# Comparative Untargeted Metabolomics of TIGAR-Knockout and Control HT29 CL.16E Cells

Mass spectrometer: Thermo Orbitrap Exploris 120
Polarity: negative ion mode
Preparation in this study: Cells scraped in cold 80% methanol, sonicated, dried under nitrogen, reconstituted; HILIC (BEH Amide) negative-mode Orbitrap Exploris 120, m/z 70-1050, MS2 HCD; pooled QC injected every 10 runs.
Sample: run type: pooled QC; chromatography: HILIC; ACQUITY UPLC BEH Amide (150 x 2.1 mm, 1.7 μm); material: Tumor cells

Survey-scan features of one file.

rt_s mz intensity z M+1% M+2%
471 588.8339 3.8e5 - - -
471 661.4478 3.5e5 - - -
471 706.7792 3.3e5 - - -
471 1036.1598 3.3e5 - - -
471 735.7459 3.3e5 - - -
471 804.7384 3.2e5 - - -
471 902.6937 2.7e5 - - -
471 846.2246 2.5e5 - - -
471 647.2918 1.8e5 - - -
472 917.6986 7.2e5 1 51 82
472 963.1819 6.6e5 - - -
472 449.8603 5.4e5 - - -
472 957.1810 4.8e5 - - -
472 786.7446 4.6e5 - - -
472 985.3329 3.3e5 - - -
472 628.8248 2.7e5 - - -
472 1032.6481 2.5e5 - - -
472 1016.6710 2.5e5 - - -
472 817.7329 2.4e5 - - -
472 737.7511 2.3e5 - - -
472 710.2716 2.0e5 - - -
472 753.2562 1.7e5 - - -
472 720.7704 7.2e5 - - -
472 683.7729 5.7e5 - - -
472 944.3543 5.5e5 - - -
472 608.7899 5.1e5 - - -
472 754.7526 4.7e5 - - -
472 724.7545 3.4e5 - - -
472 1015.3300 2.8e5 - - -
472 1049.9826 2.7e5 - - -
472 904.1980 2.6e5 2 63 -
472 547.3262 2.4e5 - - -
472 831.7300 2.1e5 - - -
472 476.8363 2.1e5 - - -
472 673.7936 2.0e5 - - -
472 572.8229 1.8e5 - - -
472 981.6709 1.4e5 - - -
472 540.8196 7.1e5 - - -
472 808.7247 7.1e5 - - -
472 813.7299 6.9e5 - - -
472 931.0230 6.6e5 - - -
472 707.7647 5.4e5 - - -
472 888.0386 5.0e5 - - -
472 845.3900 5.0e5 - - -
472 1001.6635 4.7e5 3 102 -
472 555.8057 4.6e5 - - -
472 1010.1609 3.4e5 2 191 -
472 604.8480 3.0e5 - - -
472 937.6943 2.7e5 2 117 -
472 936.3478 2.2e5 - - -
472 573.8349 1.5e5 - - -
473 719.0950 5.7e5 - - -
473 768.0803 4.8e5 - - -
473 959.6709 4.8e5 - - -
473 449.8425 4.7e5 - - -
473 768.7378 3.5e5 - - -
473 1006.9915 2.7e5 - - -
473 933.6973 2.6e5 - - -
473 836.7290 2.5e5 - - -
473 440.8203 1.7e5 - - -
473 614.3014 1.5e5 - - -
473 482.8718 6.7e5 - - -
473 688.7632 5.7e5 - - -
473 817.3966 5.1e5 - - -
473 983.1784 4.9e5 - - -
473 702.0946 3.8e5 - - -
473 1017.6649 3.6e5 - - -
473 773.7487 3.5e5 - - -
473 738.0820 3.4e5 - - -
473 839.7133 2.5e5 - - -
473 770.7599 2.0e5 - - -
473 988.6487 7.1e5 - - -
473 909.7078 5.5e5 - - -
473 942.6951 4.5e5 - - -
473 843.7148 4.4e5 - - -
473 892.7079 4.3e5 - - -
473 855.7233 3.4e5 - - -
473 795.0625 3.0e5 - - -
473 396.8934 3.0e5 - - -
473 648.7665 2.9e5 - - -
473 881.6973 2.5e5 1 84 -
473 879.0362 2.2e5 - - -
473 700.2720 1.8e5 - - -
473 814.7242 1.6e5 - - -
473 922.6793 1.6e5 - - -
473 973.6831 1.6e5 - - -
473 564.8547 1.2e5 - - -
474 474.8473 6.4e5 - - -
474 949.3435 6.3e5 - - -
474 780.2308 5.4e5 2 117 -
474 1006.6572 5.4e5 - - -
474 944.6871 5.1e5 - - -
474 803.4017 4.4e5 3 98 -
474 936.6866 4.3e5 - - -
474 887.7043 3.6e5 - - -
474 957.6814 2.9e5 - - -
474 593.8077 2.8e5 - - -
474 630.7713 2.6e5 - - -
474 787.7159 2.5e5 - - -
474 941.3392 2.4e5 - - -
474 800.0524 2.3e5 - - -
474 555.8273 2.3e5 - - -
474 689.0984 2.2e5 - - -
474 496.8270 2.1e5 - - -
474 870.6936 2.1e5 - - -
474 850.7137 1.8e5 - - -
474 775.7256 1.6e5 - - -
474 906.6855 6.0e5 - - -
474 701.7473 4.9e5 - - -
474 987.6625 4.7e5 - - -
474 747.2452 4.4e5 1 37 -
474 985.0000 3.5e5 - - -
474 989.9913 3.2e5 - - -
474 760.0731 3.0e5 - - -
474 1045.1418 2.8e5 - - -
474 807.7120 2.8e5 - - -
474 949.6793 2.6e5 3 173 -
474 835.3739 2.6e5 - - -
474 964.0069 2.5e5 - - -
474 773.0724 2.5e5 3 168 -
474 990.6567 2.5e5 - - -
474 965.6834 2.4e5 - - -
474 884.6942 2.2e5 - - -
474 902.6941 2.2e5 - - -
474 715.7548 2.1e5 - - -
474 832.2196 2.1e5 - - -
474 728.7544 1.9e5 - - -
474 461.8361 5.1e5 - - -
474 886.1951 3.3e5 - - -
474 754.7294 2.9e5 - - -
474 409.8538 2.5e5 - - -
474 454.3509 2.5e5 - - -
474 418.8405 2.4e5 - - -
474 913.6774 2.2e5 - - -
474 813.3832 2.1e5 - - -
474 766.7395 1.9e5 - - -
474 796.7234 1.8e5 - - -
474 642.7804 1.8e5 - - -
475 962.6366 2.7e5 - - -
475 629.7742 2.6e5 - - -
475 482.8291 2.5e5 - - -
475 856.6717 2.3e5 - - -
475 649.7640 1.9e5 - - -
475 955.6681 1.9e5 - - -
475 568.3023 1.8e5 2 97 -
475 848.7046 1.7e5 - - -
475 884.0270 1.6e5 - - -
475 538.7796 2.4e5 - - -
475 524.8034 2.0e5 - - -
475 484.8288 1.9e5 - - -
475 472.8076 1.8e5 - - -
475 858.0419 1.7e5 - - -
475 818.7121 1.4e5 - - -
475 523.8100 1.3e5 - - -
475 476.8362 2.0e5 - - -
475 432.8151 1.8e5 - - -
475 644.7439 1.4e5 - - -
475 575.7873 1.4e5 - - -
505 412.8248 3.4e5 - - -
505 430.8356 2.3e5 1 31 -
505 428.8378 1.2e5 1 34 -
505 550.7696 1.1e5 - - -
507 394.9050 2.8e5 - - -
507 508.8134 2.2e5 1 36 27
507 454.8721 1.3e5 - - -
507 413.8245 1.1e5 - - -
